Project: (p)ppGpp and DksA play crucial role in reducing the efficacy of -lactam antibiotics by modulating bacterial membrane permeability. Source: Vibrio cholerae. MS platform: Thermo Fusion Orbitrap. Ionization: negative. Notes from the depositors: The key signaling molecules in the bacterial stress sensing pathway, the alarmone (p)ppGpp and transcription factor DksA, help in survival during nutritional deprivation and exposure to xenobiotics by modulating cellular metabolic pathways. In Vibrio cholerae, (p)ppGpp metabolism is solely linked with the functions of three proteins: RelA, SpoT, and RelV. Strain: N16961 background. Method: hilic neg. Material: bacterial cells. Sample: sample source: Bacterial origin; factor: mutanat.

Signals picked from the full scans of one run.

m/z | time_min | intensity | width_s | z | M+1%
230.5299 | 6.23 | 3.2e4 | 9 | - | -
334.1258 | 6.23 | 2.4e4 | 9 | - | -
244.9391 | 6.23 | 2.2e4 | 7 | - | -
462.0670 | 6.23 | 2.1e4 | 9 | - | -
638.0310 | 6.23 | 1.8e4 | 9 | - | -
442.0526 | 6.23 | 1.7e4 | 11 | - | -
283.1051 | 6.23 | 1.7e4 | 7 | - | -
384.9955 | 6.23 | 1.4e4 | 9 | - | -
554.0626 | 6.23 | 1.4e4 | 7 | - | -
396.9613 | 6.23 | 1.1e4 | 7 | - | -
175.0611 | 6.23 | 8.5e3 | 37 | - | -
306.9608 | 6.23 | 8.2e3 | 23 | - | -
362.1207 | 6.23 | 8.2e3 | 7 | - | -
130.0508 | 6.23 | 7.9e3 | 25 | - | -
245.0334 | 6.23 | 7.8e3 | 39 | - | -
294.1794 | 6.23 | 5.7e3 | 9 | - | -
227.1039 | 6.26 | 2.9e4 | 7 | - | -
332.9552 | 6.26 | 2.5e4 | 9 | - | -
431.0363 | 6.26 | 1.8e4 | 7 | - | -
110.8988 | 6.26 | 1.6e4 | 9 | - | -
361.0669 | 6.26 | 1.4e4 | 9 | - | -
164.0386 | 6.26 | 1.3e4 | 7 | - | -
306.0499 | 6.26 | 1.0e4 | 9 | - | -
489.0418 | 6.26 | 7.6e3 | 7 | - | -
87.0450 | 6.26 | 6.2e3 | 9 | - | -
157.1233 | 6.29 | 3.5e4 | 90 | - | -
402.9951 | 6.29 | 3.4e4 | 16 | - | -
289.0333 | 6.29 | 3.3e4 | 14 | - | -
320.1102 | 6.29 | 2.5e4 | 7 | - | -
519.0525 | 6.29 | 2.2e4 | 7 | - | -
127.0512 | 6.29 | 1.6e4 | 7 | - | -
199.0013 | 6.29 | 1.4e4 | 14 | - | -
364.9449 | 6.29 | 1.3e4 | 11 | - | -
306.9394 | 6.29 | 1.2e4 | 11 | - | -
358.0547 | 6.29 | 1.0e4 | 7 | - | -
404.9165 | 6.29 | 9.9e3 | 12 | - | -
481.9889 | 6.29 | 9.5e3 | 16 | - | -
429.0207 | 6.29 | 9.3e3 | 9 | - | -
410.0275 | 6.29 | 7.6e3 | 21 | - | -
579.9655 | 6.29 | 7.3e3 | 12 | - | -
190.9867 | 6.29 | 7.2e3 | 14 | - | -
500.6577 | 6.29 | 6.6e3 | 18 | - | -
444.0330 | 6.32 | 5.1e4 | 18 | - | -
420.0218 | 6.32 | 4.9e4 | 9 | - | -
326.9890 | 6.32 | 4.7e4 | 12 | - | -
394.9554 | 6.32 | 4.6e4 | 9 | - | -
492.9324 | 6.32 | 4.1e4 | 9 | - | -
421.0058 | 6.32 | 2.9e4 | 9 | - | -
400.0069 | 6.32 | 2.1e4 | 14 | - | -
497.9839 | 6.32 | 1.9e4 | 9 | - | -
236.9573 | 6.32 | 1.9e4 | 9 | - | -
530.8885 | 6.32 | 1.6e4 | 11 | - | -
213.0041 | 6.32 | 1.6e4 | 32 | - | -
398.0261 | 6.32 | 1.3e4 | 9 | - | -
415.0052 | 6.32 | 1.2e4 | 7 | - | -
457.9776 | 6.32 | 9.9e3 | 11 | - | -
476.9584 | 6.32 | 9.1e3 | 7 | - | -
371.0920 | 6.32 | 8.7e3 | 9 | - | -
435.9830 | 6.32 | 7.9e3 | 11 | - | -
378.9815 | 6.32 | 7.8e3 | 11 | - | -
666.8213 | 6.32 | 6.6e3 | 7 | - | -
310.9940 | 6.32 | 5.8e3 | 9 | - | -
118.9985 | 6.32 | 5.8e3 | 7 | - | -
439.0861 | 6.35 | 5.0e4 | 9 | - | -
187.1088 | 6.35 | 4.6e4 | 14 | - | -
180.0877 | 6.35 | 4.1e4 | 11 | - | -
460.0279 | 6.35 | 3.5e4 | 9 | - | -
161.0455 | 6.35 | 3.5e4 | 11 | - | -
266.9679 | 6.35 | 3.1e4 | 9 | - | -
252.9522 | 6.35 | 2.5e4 | 7 | - | -
98.9737 | 6.35 | 2.4e4 | 16 | - | -
454.9767 | 6.35 | 2.4e4 | 11 | - | -
590.9094 | 6.35 | 2.3e4 | 9 | - | -
180.9310 | 6.35 | 2.1e4 | 23 | - | -
390.9006 | 6.35 | 2.1e4 | 9 | - | -
291.0836 | 6.35 | 1.9e4 | 14 | - | -
537.0631 | 6.35 | 1.7e4 | 7 | - | -
113.0355 | 6.35 | 1.7e4 | 11 | - | -
628.8654 | 6.35 | 1.6e4 | 9 | - | -
229.0232 | 6.35 | 1.2e4 | 7 | - | -
726.8422 | 6.35 | 1.2e4 | 9 | - | -
114.0195 | 6.35 | 1.2e4 | 21 | - | -
166.9751 | 6.35 | 1.1e4 | 20 | - | -
196.9762 | 6.35 | 9.8e3 | 7 | - | -
196.9447 | 6.35 | 9.7e3 | 35 | - | -
99.0086 | 6.35 | 9.4e3 | 55 | - | -
363.0480 | 6.35 | 8.8e3 | 9 | - | -
612.8916 | 6.35 | 8.5e3 | 7 | - | -
764.7980 | 6.35 | 8.1e3 | 9 | - | -
221.0668 | 6.35 | 7.9e3 | 12 | - | -
366.9605 | 6.35 | 7.8e3 | 11 | - | -
246.9502 | 6.35 | 7.6e3 | 25 | - | -
171.8742 | 6.35 | 6.9e3 | 50 | - | -
441.0916 | 6.35 | 6.1e3 | 7 | - | -
633.9167 | 6.35 | 5.3e3 | 9 | - | -
653.9314 | 6.35 | 5.0e3 | 7 | - | -
196.8949 | 6.38 | 4.3e4 | 9 | - | -
214.8919 | 6.38 | 3.7e4 | 16 | - | -
216.9285 | 6.38 | 3.1e4 | 16 | - | -
526.8334 | 6.38 | 3.1e4 | 9 | - | -
700.7225 | 6.38 | 2.8e4 | 11 | - | -
662.7666 | 6.38 | 2.7e4 | 9 | - | -
174.9469 | 6.38 | 2.4e4 | 16 | - | -
447.9586 | 6.38 | 2.4e4 | 7 | - | -
305.5708 | 6.38 | 2.1e4 | 7 | - | -
266.0706 | 6.38 | 2.0e4 | 9 | - | -
738.6784 | 6.38 | 1.9e4 | 11 | - | -
412.8827 | 6.38 | 1.9e4 | 41 | - | -
684.7485 | 6.38 | 1.8e4 | 9 | - | -
548.8156 | 6.38 | 1.7e4 | 11 | - | -
198.9179 | 6.38 | 1.6e4 | 14 | - | -
798.6992 | 6.38 | 1.5e4 | 7 | - | -
531.2424 | 6.38 | 1.2e4 | 7 | - | -
196.9508 | 6.38 | 1.1e4 | 12 | - | -
649.1011 | 6.38 | 1.0e4 | 7 | - | -
646.7923 | 6.38 | 9.0e3 | 9 | - | -
566.7871 | 6.38 | 8.7e3 | 11 | - | -
385.0656 | 6.38 | 8.6e3 | 7 | - | -
702.7206 | 6.38 | 8.4e3 | 9 | - | -
402.0112 | 6.38 | 7.6e3 | 12 | - | -
158.9253 | 6.38 | 6.8e3 | 7 | - | -
858.6369 | 6.38 | 6.3e3 | 11 | - | -
442.0173 | 6.38 | 6.0e3 | 21 | - | -
171.0298 | 6.38 | 4.9e3 | 9 | - | -
178.9726 | 6.41 | 5.1e4 | 28 | - | -
602.7456 | 6.41 | 4.1e4 | 14 | - | -
314.9057 | 6.41 | 3.9e4 | 25 | - | -
352.8615 | 6.41 | 3.1e4 | 25 | - | -
450.8385 | 6.41 | 2.7e4 | 16 | - | -
349.9817 | 6.41 | 2.6e4 | 7 | - | -
586.7714 | 6.41 | 2.0e4 | 14 | - | -
234.9006 | 6.41 | 1.6e4 | 14 | - | -
312.8691 | 6.41 | 1.4e4 | 20 | - | -
722.7044 | 6.41 | 1.3e4 | 12 | - | -
836.6556 | 6.41 | 1.2e4 | 11 | - | -
820.6811 | 6.41 | 1.1e4 | 9 | - | -
776.6342 | 6.41 | 1.1e4 | 16 | - | -
310.0214 | 6.41 | 9.6e3 | 7 | - | -
604.7435 | 6.41 | 9.0e3 | 14 | - | -
198.0174 | 6.41 | 7.3e3 | 7 | - | -
122.0722 | 6.41 | 7.1e3 | 7 | - | -
334.8510 | 6.41 | 6.1e3 | 18 | - | -
113.0606 | 6.41 | 5.4e3 | 46 | - | -
504.7683 | 6.44 | 3.6e4 | 18 | - | -
210.0652 | 6.44 | 2.6e4 | 7 | - | -
624.7274 | 6.44 | 1.9e4 | 14 | - | -
332.8778 | 6.44 | 1.6e4 | 23 | - | -
498.1610 | 6.44 | 1.4e4 | 9 | - | -
558.1822 | 6.44 | 1.2e4 | 7 | - | -
252.0392 | 6.44 | 7.9e3 | 9 | - | -
678.6574 | 6.44 | 7.7e3 | 9 | - | -
714.6340 | 6.44 | 7.6e3 | 14 | - | -
164.9569 | 6.44 | 7.2e3 | 27 | - | -
608.7537 | 6.44 | 7.0e3 | 14 | - | -
185.0819 | 6.44 | 6.7e3 | 58 | - | -
642.6994 | 6.44 | 6.1e3 | 14 | - | -
125.8997 | 6.44 | 4.9e3 | 16 | - | -
442.7681 | 6.47 | 3.2e4 | 18 | - | -
488.7944 | 6.47 | 2.3e4 | 18 | - | -
640.7015 | 6.47 | 2.1e4 | 14 | - | -
342.5762 | 6.47 | 1.5e4 | 7 | - | -
406.7913 | 6.47 | 1.5e4 | 16 | - | -
686.1597 | 6.47 | 1.4e4 | 9 | - | -
439.0963 | 6.47 | 1.4e4 | 9 | - | -
350.8248 | 6.47 | 1.3e4 | 18 | - | -
288.8246 | 6.47 | 1.1e4 | 14 | - | -
428.7915 | 6.47 | 9.5e3 | 32 | - | -
760.6605 | 6.47 | 8.5e3 | 14 | - | -
156.9252 | 6.47 | 7.7e3 | 35 | - | -
270.8767 | 6.47 | 7.3e3 | 14 | - | -
472.8203 | 6.47 | 6.8e3 | 16 | - | -
87.0450 | 6.47 | 6.5e3 | 41 | - | -
716.6317 | 6.47 | 5.9e3 | 9 | - | -
425.0810 | 6.50 | 3.6e4 | 7 | - | -
172.8990 | 6.50 | 2.9e4 | 25 | - | -
426.7939 | 6.50 | 1.9e4 | 18 | 3 | 48
578.7010 | 6.50 | 1.8e4 | 18 | - | -
268.8794 | 6.50 | 1.6e4 | 25 | - | -
542.7241 | 6.50 | 1.4e4 | 11 | - | -
480.7240 | 6.50 | 1.2e4 | 16 | - | -
562.7269 | 6.50 | 1.2e4 | 21 | - | -
580.6988 | 6.50 | 9.8e3 | 16 | - | -
328.8173 | 6.50 | 9.3e3 | 35 | - | -
540.7453 | 6.50 | 8.7e3 | 23 | - | -
506.7663 | 6.50 | 8.5e3 | 20 | - | -
316.8641 | 6.50 | 8.0e3 | 35 | - | -
654.6313 | 6.50 | 7.9e3 | 11 | - | -
500.7269 | 6.50 | 7.6e3 | 18 | - | -
390.8174 | 6.50 | 7.4e3 | 23 | - | -
662.6832 | 6.50 | 6.6e3 | 14 | - | -
698.6601 | 6.50 | 6.4e3 | 16 | - | -
103.0399 | 6.50 | 6.2e3 | 41 | - | -
294.1794 | 6.50 | 6.1e3 | 37 | - | -
410.8201 | 6.50 | 5.6e3 | 20 | - | -
306.8352 | 6.53 | 5.0e4 | 27 | - | -
178.0720 | 6.53 | 4.3e4 | 9 | - | -
290.8613 | 6.53 | 2.5e4 | 35 | - | -
444.7655 | 6.53 | 1.6e4 | 23 | - | -
526.7504 | 6.53 | 1.1e4 | 20 | - | -
276.9499 | 6.53 | 9.6e3 | 41 | - | -
